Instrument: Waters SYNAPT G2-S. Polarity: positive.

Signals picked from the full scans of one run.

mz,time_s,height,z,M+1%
138.938,292,1.7e4,1,2
532.843,292,1.6e4,1,10
826.773,292,8.8e3,1,15
336.890,292,5.0e3,-,-
691.816,294,5.2e3,1,19
593.839,294,3.0e3,-,-
495.863,294,2.1e3,-,-
278.951,295,4.5e3,1,20
299.910,295,3.4e3,-,-
176.875,295,3.2e3,-,-
376.928,295,2.4e3,1,28
392.905,295,2.4e3,1,11
397.886,295,2.2e3,-,-
201.933,296,1.1e4,1,3
360.362,300,1.2e4,1,27
332.330,301,2.0e4,1,24
198.052,301,7.1e3,1,6
364.903,301,4.0e3,-,-
160.097,301,3.0e3,-,-
257.080,303,3.6e3,1,23
304.299,305,2.5e3,1,24
204.123,306,1.8e4,1,9
229.154,306,2.9e3,1,16
174.123,307,2.1e4,1,8
126.022,308,1.2e4,-,-
230.124,308,9.3e3,1,6
188.103,308,4.4e3,1,6
124.024,310,2.4e3,-,-
130.086,310,2.2e3,1,10
185.959,315,2.1e3,-,-
284.971,317,5.9e3,-,-
233.050,317,3.8e3,-,-
344.983,317,3.1e3,-,-
202.969,317,3.0e3,-,-
329.006,317,2.7e3,1,26
247.004,317,2.5e3,1,20
493.011,317,2.3e3,1,18
530.979,318,4.3e3,1,14
448.976,318,4.0e3,1,11
694.985,318,2.8e3,1,26
612.982,318,2.8e3,1,18
739.019,318,1.9e3,1,32
776.986,319,2.4e3,1,13
268.998,321,2.3e5,1,4
515.005,321,2.1e5,1,10
186.995,321,2.0e5,1,3
433.003,321,1.6e5,1,8
104.992,321,1.4e5,1,1
843.017,321,1.2e5,1,15
679.011,321,9.9e4,1,12
761.013,321,9.6e4,1,15
597.008,321,8.3e4,1,11
351.000,321,2.0e4,1,7
174.050,321,1.1e4,1,6
338.055,321,6.8e3,1,13
802.015,321,5.1e3,1,18
584.063,321,4.7e3,1,16
843.518,321,3.3e3,1,21
502.060,321,3.1e3,-,-
748.068,321,2.9e3,1,16
666.065,321,2.6e3,-,-
802.516,321,2.4e3,-,-
830.072,321,2.3e3,1,15
169.985,323,6.8e4,-,-
579.998,323,6.4e4,1,10
333.991,323,5.9e4,1,6
497.996,323,2.8e4,1,10
826.007,323,2.6e4,1,18
662.001,323,2.4e4,1,13
251.988,323,2.4e4,1,5
744.004,323,2.2e4,1,17
415.993,323,9.7e3,-,-
834.510,323,3.1e3,1,25
171.981,323,2.3e3,-,-
160.034,323,2.1e3,-,-
321.115,325,2.7e3,-,-
702.971,326,3.7e3,-,-
784.975,326,3.4e3,1,18
620.969,326,2.6e3,1,17
538.966,326,2.0e3,1,12
128.953,327,3.0e3,-,-
428.188,327,2.6e3,-,-
292.959,327,2.5e3,-,-
195.023,327,2.1e3,-,-
277.089,328,5.5e3,1,12
360.068,335,2.3e3,1,17
204.134,337,1.1e4,1,9
127.039,341,1.4e4,1,5
325.052,341,7.2e3,1,12
363.007,341,3.7e3,-,-
303.070,341,3.2e3,1,15
347.034,341,3.0e3,1,11
123.055,342,2.8e3,-,-
311.159,344,8.8e3,1,16
270.181,344,4.5e3,1,14
285.155,344,3.2e3,1,14
293.122,346,2.2e3,1,13
240.123,346,2.0e3,-,-
271.140,347,2.0e4,1,14
241.154,350,6.1e3,-,-
245.161,350,5.9e3,1,13
211.069,350,3.8e3,1,9
130.050,351,1.9e3,-,-
198.087,353,4.2e3,1,8
110.071,353,2.3e3,-,-
143.082,355,1.6e5,1,5
165.063,355,6.4e3,-,-
101.071,355,2.5e3,1,7
207.113,357,8.2e3,1,17
281.149,357,3.5e3,1,17
160.108,358,4.6e3,1,11
215.139,358,2.6e3,1,18
229.154,359,1.1e4,-,-
338.086,361,4.5e4,1,14
162.055,361,1.9e4,1,10
285.155,361,2.4e3,-,-
360.068,361,2.3e3,1,18
376.042,361,2.2e3,1,21
152.057,363,2.1e3,-,-
271.140,367,2.1e4,1,13
162.112,379,2.9e5,1,5
103.039,379,1.5e4,1,4
102.091,379,4.0e3,1,6
132.077,381,6.2e4,1,4
152.057,382,2.7e3,-,-
124.087,385,4.6e3,1,8
168.052,386,3.1e3,1,11
241.154,387,4.5e3,-,-
290.150,389,2.6e3,1,18
189.087,389,1.9e3,1,14
144.102,390,4.7e3,1,9
255.134,392,7.6e3,1,15
210.112,392,6.2e3,1,12
194.117,392,3.3e3,1,14
297.144,393,7.0e5,1,12
192.102,393,2.4e4,1,12
253.154,393,9.9e3,1,15
164.070,393,2.3e3,1,9
190.118,394,2.7e3,1,6
146.092,397,5.3e4,1,6
104.071,397,2.4e3,1,10
128.082,398,2.9e3,-,-
129.066,399,3.6e3,1,7
365.105,401,2.5e4,1,13
381.078,401,1.2e4,1,14
156.102,401,2.0e3,1,13
176.103,402,1.0e4,1,10
226.107,402,8.8e3,1,11
127.039,402,3.5e3,1,9
145.049,402,3.2e3,1,11
163.060,402,2.1e3,-,-
229.154,405,8.0e4,1,10
301.150,407,5.5e3,1,16
284.171,409,5.5e3,1,19
295.128,410,4.7e3,1,19
313.138,410,3.9e3,1,15
231.170,412,3.1e4,1,11
160.108,413,3.8e3,1,11
217.129,415,3.8e4,1,9
127.050,415,4.0e3,1,4
200.103,415,2.5e3,-,-
259.092,415,2.5e3,1,17
158.081,415,2.1e3,1,14
171.113,418,3.1e3,1,14
146.117,419,1.7e4,1,9
350.100,421,3.0e3,-,-
176.128,423,6.9e3,1,11
288.227,423,5.0e3,1,17
203.138,425,5.0e3,1,12
130.050,425,2.0e3,-,-
160.133,428,1.2e5,1,8
101.059,428,9.3e3,1,8
340.185,428,2.4e3,1,19
281.148,430,8.4e3,1,19
170.092,431,1.0e4,1,10
252.143,431,3.1e3,-,-
294.144,432,6.7e3,1,16
259.164,432,3.1e3,1,16
217.154,435,1.9e4,1,12
533.257,437,3.1e3,1,34
258.109,438,3.7e4,1,8
104.107,438,1.4e4,1,6
325.112,438,5.1e3,1,15
318.190,439,5.7e3,1,14
145.049,439,4.4e3,1,8
317.160,439,2.9e3,1,25
168.065,441,2.6e3,1,11
163.060,442,4.1e3,-,-
297.144,443,1.8e4,1,15
189.123,443,1.1e4,1,8
281.149,443,1.0e4,1,16
168.076,443,5.4e3,1,11
129.102,443,4.8e3,1,6
274.091,443,2.4e3,1,23
316.174,444,3.0e3,1,23
342.153,445,8.4e3,1,17
311.159,445,3.6e3,1,23
126.091,447,3.5e3,-,-
267.133,448,1.8e6,1,12
130.086,448,5.7e3,1,6
172.096,449,6.2e3,-,-
533.257,449,4.6e3,-,-
223.143,449,4.2e3,1,15
225.123,449,2.9e3,1,18
249.122,449,2.3e3,1,15
707.218,450,3.1e3,1,23
365.104,451,2.6e4,1,12
381.078,451,1.8e4,1,14
318.190,452,9.7e3,1,19
353.133,452,2.6e3,1,18
266.159,454,2.1e4,-,-
316.175,454,2.1e3,-,-
229.118,457,2.4e4,1,11
124.087,457,2.5e3,-,-
132.065,457,2.3e3,-,-
361.171,457,2.1e3,1,23
182.081,458,2.6e4,1,10
262.128,458,3.7e3,1,13
289.149,459,6.3e3,-,-
229.130,460,2.8e3,-,-
196.096,462,1.3e4,1,7
156.102,462,3.9e3,1,10
304.175,464,1.4e4,1,17
422.143,466,4.5e3,1,18
392.132,467,1.4e4,1,17
334.185,467,4.0e3,1,21
382.075,470,1.4e4,1,12
206.044,470,6.6e3,1,12
289.150,471,6.0e3,-,-
248.112,472,1.6e4,1,13
256.081,472,2.7e3,1,19
283.041,472,2.3e3,-,-
332.169,472,2.0e3,-,-
189.087,476,2.3e3,-,-
290.159,477,2.4e4,-,-
286.139,477,9.9e3,1,17
266.123,477,3.7e3,-,-
328.138,477,2.4e3,-,-
212.052,477,2.2e3,1,11
334.185,478,4.9e3,1,18
382.075,479,1.4e4,1,15
206.044,479,6.8e3,-,-
284.043,482,2.5e3,-,-
332.170,483,2.4e3,1,30
241.129,484,1.2e4,1,12
255.064,486,2.2e3,-,-
212.053,487,3.7e3,-,-
130.050,487,3.0e3,-,-
437.238,488,2.3e3,1,28
413.237,488,2.1e3,1,30
290.159,489,3.8e4,1,12
314.123,489,9.4e3,1,19
121.065,489,3.0e3,-,-
138.091,489,2.5e3,1,8
284.043,493,3.8e3,1,11
255.134,494,5.4e4,1,11
210.112,494,5.4e3,1,13
175.071,496,6.2e3,-,-
276.143,497,5.2e4,1,13
262.128,497,1.9e4,1,11
227.113,497,3.5e3,1,10
356.133,498,2.9e3,1,26
259.140,500,3.1e3,-,-
334.185,502,3.9e3,1,19
267.133,505,9.1e3,1,14
176.067,505,4.6e3,1,10
252.072,505,2.9e3,-,-
259.129,507,8.8e3,1,12
468.252,507,4.8e3,1,20
213.123,507,4.0e3,1,10
178.071,507,3.3e3,1,9
114.055,507,2.7e3,-,-
160.060,507,2.2e3,1,10
453.124,509,2.1e4,1,22
303.155,509,2.9e3,1,8
277.093,510,3.0e3,1,15
684.200,510,2.5e3,-,-
365.173,512,1.6e4,1,18
306.154,513,7.9e3,-,-
467.249,516,2.6e4,1,22
177.039,516,2.2e3,-,-
384.114,518,2.6e3,1,18
453.233,518,2.0e3,1,20
252.072,518,2.0e3,-,-
360.361,519,2.1e4,-,-
205.082,519,2.9e3,1,10
159.077,519,2.3e3,-,-
297.144,520,8.0e4,1,14
350.181,520,4.8e3,1,16
226.107,520,3.5e3,-,-
283.128,520,2.7e3,1,19
212.055,520,2.2e3,-,-
332.331,521,4.1e4,1,24
298.052,521,6.3e3,1,11
245.113,521,5.8e3,1,12
261.144,522,2.3e4,1,14
254.102,524,3.8e3,1,21
361.365,525,5.7e3,-,-
304.299,528,7.4e3,-,-
351.158,529,7.8e3,-,-
248.113,529,2.8e3,-,-
473.175,530,1.0e4,1,21
332.156,531,4.3e3,1,14
291.155,531,2.3e3,1,19
325.112,532,8.7e3,1,15
527.156,532,7.5e3,1,25
543.130,532,7.4e3,1,22
191.066,532,5.3e3,-,-
172.108,532,5.1e3,1,10
163.060,532,4.0e3,-,-
695.233,532,3.6e3,1,27
145.061,532,3.0e3,-,-
271.103,532,2.7e3,1,18
295.149,532,2.4e3,1,19
203.150,534,7.0e4,1,9
241.031,534,4.4e3,1,8
116.070,534,3.4e3,1,8
145.050,534,2.9e3,1,7
158.128,534,2.8e3,1,9
343.122,534,2.4e3,1,23
309.165,539,3.8e3,-,-
707.994,542,8.9e3,1,19
248.021,542,4.1e3,-,-
650.498,542,2.2e3,1,57
593.000,543,6.4e3,1,23
822.988,543,4.8e3,1,34
478.007,543,3.2e3,1,15
363.014,544,2.8e3,-,-
361.365,554,5.4e3,-,-
305.303,555,1.9e3,1,11
332.331,557,4.1e4,-,-
297.144,558,6.2e4,-,-
203.150,558,2.4e4,1,10
360.362,558,2.3e4,-,-
333.140,558,1.5e4,1,14
250.093,558,5.2e3,1,14
399.143,558,4.1e3,1,14
239.139,560,4.1e3,1,13
225.123,561,8.0e4,1,10
319.161,561,3.4e3,1,21
353.112,561,2.4e3,1,14
130.086,562,3.1e4,1,7
279.685,562,2.6e3,2,38
298.147,563,8.0e3,1,15
254.102,564,4.4e3,1,13
223.074,564,3.7e3,1,9
134.027,564,3.0e3,1,16
758.220,565,2.8e3,-,-
759.220,565,2.2e3,-,-
180.088,566,2.3e3,-,-
247.140,567,2.1e3,-,-
291.155,569,4.3e3,-,-
428.175,569,3.4e3,-,-
219.134,570,3.3e3,1,11
309.165,573,6.2e3,1,13
180.088,575,2.1e3,-,-
205.155,577,2.4e3,1,13
290.087,577,1.9e3,-,-
837.298,578,3.2e3,1,39
469.105,584,8.8e3,1,20
262.139,584,5.0e3,1,10
469.104,591,1.1e4,1,18
205.118,593,2.2e3,1,11
226.107,595,2.7e3,-,-
242.161,596,3.4e3,1,11
136.931,597,2.2e3,-,-
312.979,599,7.7e3,-,-
328.956,599,4.4e3,-,-
734.976,599,3.6e3,1,32
423.007,600,5.9e4,1,10
444.978,600,1.8e4,1,29
637.003,600,1.7e4,1,28
404.996,600,1.4e4,1,15
615.033,600,1.3e4,1,18
230.981,600,9.5e3,-,-
829.030,600,8.6e3,1,36
186.991,600,4.6e3,-,-
845.007,600,4.2e3,1,30
542.952,600,4.1e3,1,22
520.983,600,3.7e3,-,-
433.991,600,3.6e3,2,51
540.988,600,3.2e3,2,74
674.951,600,2.9e3,-,-
124.991,600,2.7e3,-,-
317.017,600,2.2e3,-,-
291.003,600,1.9e3,-,-
426.003,601,4.4e3,2,51
427.002,601,3.3e3,-,-
329.990,601,2.1e3,2,36
407.030,602,1.0e5,1,21
389.019,602,3.3e4,1,23
371.009,602,8.0e3,1,22
658.974,602,4.7e3,1,56
533.000,602,4.0e3,2,70
436.987,602,3.8e3,2,53
429.500,602,2.5e3,-,-
141.040,602,2.2e3,-,-
410.989,602,2.0e3,1,39
275.025,603,4.2e4,1,18
429.000,603,3.0e4,1,38
